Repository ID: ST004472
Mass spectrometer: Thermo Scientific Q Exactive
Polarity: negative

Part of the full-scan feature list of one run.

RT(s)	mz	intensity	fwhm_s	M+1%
885	796.999	8.6e5	21	-
885	808.979	6.4e5	20	-
885	550.609	5.5e5	17	-
885	411.990	5.2e5	14	-
885	735.005	4.6e5	32	-
885	694.003	4.0e5	18	-
885	575.494	3.9e5	12	-
885	633.494	3.3e5	18	-
885	632.517	3.3e5	17	-
885	690.993	3.1e5	27	-
885	809.482	2.8e5	23	-
885	621.007	1.8e5	11	-
885	969.531	1.7e5	9	-
885	221.030	1.6e5	23	-
885	201.020	1.6e5	19	-
885	226.027	1.4e5	15	-
885	203.032	1.3e5	11	-
886	124.001	6.9e5	28	-
886	805.027	6.4e5	17	-
886	444.984	6.3e5	35	-
886	887.029	4.8e5	24	-
886	814.017	4.1e5	7	69
886	668.976	3.6e5	23	-
886	209.999	2.9e5	23	-
888	879.002	4.8e5	17	-
888	364.978	3.6e5	21	-
888	776.507	3.3e5	23	-
888	709.978	3.0e5	15	-
889	767.978	6.2e5	19	-
889	653.002	3.0e5	8	-
889	388.273	2.5e5	26	-
890	468.696	7.5e5	20	-
890	919.999	5.7e5	20	-
890	961.003	4.0e5	12	-
890	374.004	3.2e5	16	-
890	969.033	2.9e5	9	-
890	446.979	1.8e5	11	-
892	140.959	6.2e5	28	-
892	817.008	5.3e5	11	-
892	797.500	4.9e5	16	-
892	879.501	4.3e5	18	-
892	144.024	4.2e5	22	-
892	196.994	2.7e5	14	-
893	851.024	6.9e5	17	-
893	780.501	5.6e5	17	-
893	126.904	2.7e5	9	-
893	839.003	2.1e5	13	-
895	82.003	6.0e5	19	-
895	657.497	4.8e5	28	-
895	867.016	4.8e5	11	-
895	920.502	3.5e5	20	-
895	255.232	3.0e5	12	-
896	769.022	7.8e5	12	-
896	469.363	6.7e5	9	-
896	945.006	1.6e5	10	-
897	810.023	6.5e5	15	-
897	635.013	5.6e5	23	-
897	944.507	3.6e5	9	-
897	891.484	2.7e5	9	-
897	914.984	1.4e5	12	-
899	387.783	1.4e5	42	-
900	879.002	6.9e5	6	-
900	728.020	6.1e5	18	-
900	768.480	4.7e5	7	-
901	698.499	5.9e5	28	-
901	101.060	2.9e5	11	-
902	949.017	4.0e5	13	-
902	961.503	3.3e5	10	-
902	714.420	3.1e5	14	-
902	85.595	1.2e5	24	-
902	141.074	5.8e5	9	-
902	469.702	1.2e5	2	-
902	780.501	4.6e5	5	-
902	138.020	3.9e5	3	-
902	809.481	3.4e5	5	-
902	987.009	1.6e5	5	-
902	892.025	6.5e5	5	-
902	903.503	4.1e5	4	-
902	673.027	3.1e5	19	-
902	703.512	3.0e5	3	-
903	533.990	8.5e5	5	-
903	701.022	3.4e5	9	-
903	744.514	3.1e5	7	-
903	120.020	1.7e5	3	-
903	905.009	4.3e5	16	-
903	694.003	2.9e5	2	-
903	703.010	5.5e5	14	-
903	962.550	1.7e5	3	-
903	318.068	1.3e5	4	-
904	839.543	4.4e5	3	-
904	741.004	4.3e5	2	-
904	779.963	1.2e5	2	-
904	390.033	8.2e5	51	-
904	82.003	6.2e5	5	-
904	662.008	4.9e5	12	-
904	867.015	4.4e5	3	-
905	551.444	8.0e5	16	-
905	611.973	6.0e5	1	-
905	633.543	5.5e5	7	-
905	563.012	5.4e5	1	-
905	908.017	5.2e5	7	-
905	592.028	3.5e5	2	-
905	826.014	7.0e5	20	-
905	739.499	6.8e5	4	-
905	691.185	2.9e5	14	-
905	446.979	2.2e5	4	-
905	757.541	2.7e5	7	-
905	282.974	2.6e5	5	-
905	201.020	1.7e5	3	-
905	621.006	1.6e5	2	-
905	616.496	7.3e5	3	-
905	674.494	3.7e5	2	-
905	768.482	3.5e5	5	-
905	576.998	2.9e5	3	-
905	97.026	2.8e5	4	-
906	142.074	7.2e5	40	-
906	850.484	2.8e5	4	-
906	140.959	6.0e5	6	-
906	823.006	4.4e5	4	-
906	785.514	3.7e5	2	-
906	805.026	2.9e5	5	-
906	73.029	4.8e5	3	-
906	715.650	3.5e5	7	-
906	89.024	2.9e5	2	-
906	616.997	1.4e5	2	-
907	867.516	2.9e5	3	-
907	756.499	4.5e5	2	-
907	696.988	3.9e5	2	-
907	921.547	3.6e5	2	-
907	659.000	3.6e5	4	-
907	306.197	2.7e5	13	-
907	226.027	1.7e5	6	-
907	592.492	1.5e5	4	-
907	837.999	7.9e5	6	57
907	537.015	6.4e5	12	-
907	821.503	4.2e5	10	-
907	826.515	3.6e5	2	-
907	846.028	3.2e5	3	-
907	627.974	1.9e5	4	-
907	932.484	1.3e5	4	-
908	944.004	7.7e5	3	-
908	685.974	5.7e5	4	-
908	897.497	4.5e5	61	-
908	862.503	4.0e5	3	-
908	892.527	1.8e5	4	-
908	292.011	1.8e5	4	-
908	933.026	4.5e5	9	-
908	690.992	1.8e5	3	-
908	550.627	6.2e5	4	-
908	604.515	4.8e5	2	-
908	140.981	3.1e5	4	-
908	844.961	1.5e5	4	-
908	839.004	1.4e5	5	-
909	718.045	5.2e5	32	-
909	646.018	3.7e5	4	-
909	800.048	3.4e5	7	-
909	783.024	3.0e5	3	-
909	101.060	1.8e5	3	-
909	120.020	1.2e5	2	-
909	144.024	5.5e5	3	-
909	97.026	3.3e5	1	-
909	138.020	2.7e5	5	-
909	493.993	5.5e5	4	-
909	863.004	2.2e5	2	-
909	140.008	1.4e5	3	-
909	944.507	4.5e5	3	-
909	908.518	3.0e5	3	-
909	931.981	2.7e5	3	-
909	577.548	1.5e5	30	-
910	550.613	8.0e5	6	-
910	674.537	7.4e5	6	-
910	687.018	6.4e5	5	-
910	963.050	6.4e5	2	-
910	867.015	5.4e5	6	-
910	798.544	4.9e5	3	-
910	921.547	3.7e5	4	-
910	987.009	3.1e5	3	-
910	180.037	1.7e5	4	-
910	472.003	1.4e5	3	-
910	873.983	1.4e5	4	-
910	621.007	3.7e5	3	-
910	180.041	1.6e5	3	-
911	73.029	4.9e5	4	-
911	701.022	4.7e5	3	-
911	715.496	4.5e5	5	-
911	949.018	4.3e5	2	-
911	727.480	2.7e5	2	-
911	627.975	1.2e5	2	-
911	698.498	5.5e5	3	-
911	242.964	1.5e5	4	-
911	686.476	1.3e5	3	-
911	591.991	6.8e5	3	-
911	141.966	5.9e5	10	-
912	769.523	3.4e5	4	-
912	196.994	1.7e5	8	-
912	810.524	2.9e5	3	-
912	785.013	7.4e5	17	-
912	892.025	5.1e5	5	-
912	714.424	3.4e5	7	-
912	140.967	5.0e5	7	-
912	305.855	2.0e5	10	-
912	690.992	1.2e5	4	-
913	973.527	7.9e5	8	-
913	619.018	5.8e5	7	-
913	674.495	3.5e5	3	-
913	785.514	3.0e5	3	-
913	387.784	2.7e5	9	-
913	417.321	1.4e5	5	-
913	472.036	7.9e5	4	-
913	851.025	6.1e5	2	-
913	470.353	1.2e5	3	-
913	920.502	3.3e5	7	-
913	143.107	3.0e5	3	-
914	974.028	4.4e5	2	-
914	673.027	1.7e5	7	-
914	662.510	1.4e5	8	-
914	226.027	1.7e5	8	-
915	82.003	5.7e5	2	-
915	144.024	4.1e5	4	-
915	880.547	3.8e5	3	-
915	374.004	3.2e5	5	-
915	364.977	1.7e5	5	-
915	986.009	7.8e5	42	-
915	209.004	7.6e5	73	-
915	308.030	6.8e5	2	-
915	944.507	4.8e5	4	-
915	563.011	4.7e5	3	-
915	903.506	4.0e5	2	-
915	879.961	3.0e5	4	-
915	810.523	3.0e5	4	-
915	85.595	1.2e5	12	-
915	739.499	6.4e5	8	-
915	895.017	5.8e5	2	-
915	633.538	5.3e5	7	-
915	73.029	5.1e5	11	-
915	767.978	5.0e5	2	-
915	389.290	4.9e5	3	-
915	732.014	4.5e5	2	60
915	741.003	4.0e5	4	-
915	814.017	3.3e5	2	-
915	715.648	3.0e5	3	-
915	282.975	1.4e5	2	-
916	551.441	7.2e5	8	-
916	650.011	5.0e5	4	-
916	817.008	3.2e5	5	-
916	703.511	3.1e5	4	-
916	846.029	3.1e5	4	-
916	140.008	3.1e5	4	-
916	768.483	2.0e5	4	-
916	292.003	1.8e5	2	-
916	744.514	1.7e5	2	-
916	780.501	3.9e5	3	-
916	694.003	2.5e5	6	-
916	717.015	1.4e5	3	-
916	714.435	1.4e5	4	-
916	944.004	4.9e5	4	-
916	887.029	2.9e5	3	-
916	928.029	2.6e5	3	-
916	856.976	1.2e5	5	-
916	569.005	4.2e5	4	-
916	764.025	3.8e5	3	-
916	977.017	3.5e5	5	-
916	306.196	2.1e5	9	-
916	723.025	1.7e5	2	-
917	974.029	2.6e5	1	-
917	608.989	2.5e5	3	-
917	832.980	2.4e5	5	-
917	97.026	1.9e5	6	-
917	931.981	1.7e5	9	-
917	862.504	4.6e5	2	-
917	550.625	4.1e5	5	-
917	899.009	2.7e5	4	-
917	305.857	2.6e5	3	-
917	727.479	1.3e5	5	-
917	568.009	6.8e5	6	-
917	657.496	5.8e5	3	-
917	651.010	3.3e5	5	-
917	776.007	2.5e5	5	-
917	735.004	2.4e5	3	-
917	858.009	2.4e5	4	-
917	987.010	2.3e5	5	-
917	867.017	1.3e5	2	-
918	468.708	7.1e5	4	-
918	575.494	4.8e5	5	-
918	411.990	4.8e5	9	-
918	590.966	4.7e5	5	-
918	292.002	2.9e5	1	-
918	746.984	2.8e5	2	-
918	632.532	2.5e5	4	-
918	914.983	2.3e5	1	-
918	635.990	2.2e5	5	-
918	686.476	2.2e5	3	-
918	698.999	2.2e5	4	-
918	582.980	2.1e5	2	-
918	265.016	2.1e5	6	-
918	751.481	1.3e5	3	-
918	632.951	6.3e5	6	-
918	778.990	4.3e5	5	-
918	726.976	3.9e5	3	-
918	836.976	3.9e5	6	-
918	873.983	3.1e5	4	-
918	487.001	2.9e5	2	-
918	472.003	2.6e5	2	-
918	659.000	2.6e5	4	-
918	781.002	1.1e5	3	-
918	486.005	6.8e5	6	-
918	417.321	2.4e5	2	-
919	668.976	5.7e5	4	-
919	709.978	4.8e5	4	-
919	754.972	4.5e5	5	-
919	404.997	3.6e5	4	-
919	534.492	3.3e5	2	-
919	429.023	2.6e5	7	-
919	705.978	2.5e5	2	-
919	554.013	1.4e5	4	-
919	387.262	8.4e5	4	-
919	313.103	5.7e5	6	-
919	627.975	3.7e5	4	-
919	860.993	2.8e5	2	-
919	672.969	4.7e5	5	-
919	762.960	3.6e5	5	-
919	918.978	2.7e5	5	-
919	533.990	6.4e5	5	-
919	926.965	5.5e5	4	-
919	469.352	4.7e5	4	-
919	603.971	3.9e5	5	-
919	791.980	3.8e5	4	-
919	426.960	2.7e5	10	-
919	664.982	2.6e5	2	-
919	623.968	2.3e5	2	-
919	471.007	2.0e5	5	-
919	511.025	1.1e5	4	-
920	386.789	6.3e5	4	-
920	696.988	5.6e5	8	-
920	82.003	5.4e5	3	-
920	844.962	4.0e5	4	-
920	586.973	3.2e5	4	-
920	307.997	2.8e5	2	-
920	101.060	2.7e5	161	-
920	669.477	2.2e5	3	-
920	628.476	1.8e5	4	-
920	550.949	5.1e5	7	-
920	158.988	4.9e5	46	-
920	468.701	3.9e5	3	-
920	750.978	3.5e5	4	-
920	562.970	3.4e5	3	-
920	524.994	2.9e5	4	-
920	412.991	1.6e5	4	-
920	142.996	6.2e5	26	-
920	532.982	5.3e5	10	-
920	278.986	3.3e5	14	-
920	469.345	2.4e5	2	-
920	101.024	2.2e5	2	-
920	462.937	2.1e5	2	-
920	512.985	2.0e5	2	-
920	428.067	1.8e5	2	-
920	545.971	1.8e5	5	-
921	614.985	5.9e5	7	-
921	442.992	4.3e5	9	-
921	553.987	2.2e5	2	46
921	155.032	2.1e5	6	-
921	182.012	4.5e5	18	-
921	680.957	3.7e5	9	-
921	328.058	1.7e5	2	-
921	141.091	1.2e5	3	-
921	141.967	3.6e5	6	-
921	521.967	2.4e5	2	-
922	508.963	3.4e5	6	-
922	242.965	2.6e5	17	-
922	141.050	2.0e5	5	-
922	588.904	1.2e5	3	-
922	360.989	6.7e5	13	-
922	140.910	1.2e5	3	-
922	715.956	1.2e5	4	-
922	122.022	6.4e5	20	-
922	450.979	5.1e5	8	-
922	658.975	2.5e5	5	-
922	504.969	1.2e5	4	-
923	390.000	4.5e5	10	-
923	130.060	2.0e5	4	-
923	631.955	1.5e5	3	-
923	217.011	1.4e5	2	-
923	344.958	1.8e5	11	-
923	200.053	1.7e5	4	-
923	375.178	1.6e5	5	-
923	482.074	1.6e5	3	-
923	183.013	1.1e5	5	-
923	422.053	1.1e5	2	-
923	225.994	3.6e5	10	-
923	267.090	2.7e5	4	-
923	484.918	1.4e5	6	-
923	181.034	5.5e5	7	-
923	201.020	5.1e5	7	-
923	318.068	2.9e5	5	-
923	176.043	1.5e5	4	-
923	327.050	1.2e5	6	-
924	126.905	7.3e5	3	-
924	265.074	3.6e5	8	-
924	258.047	2.6e5	4	-
924	200.954	8.2e5	22	-
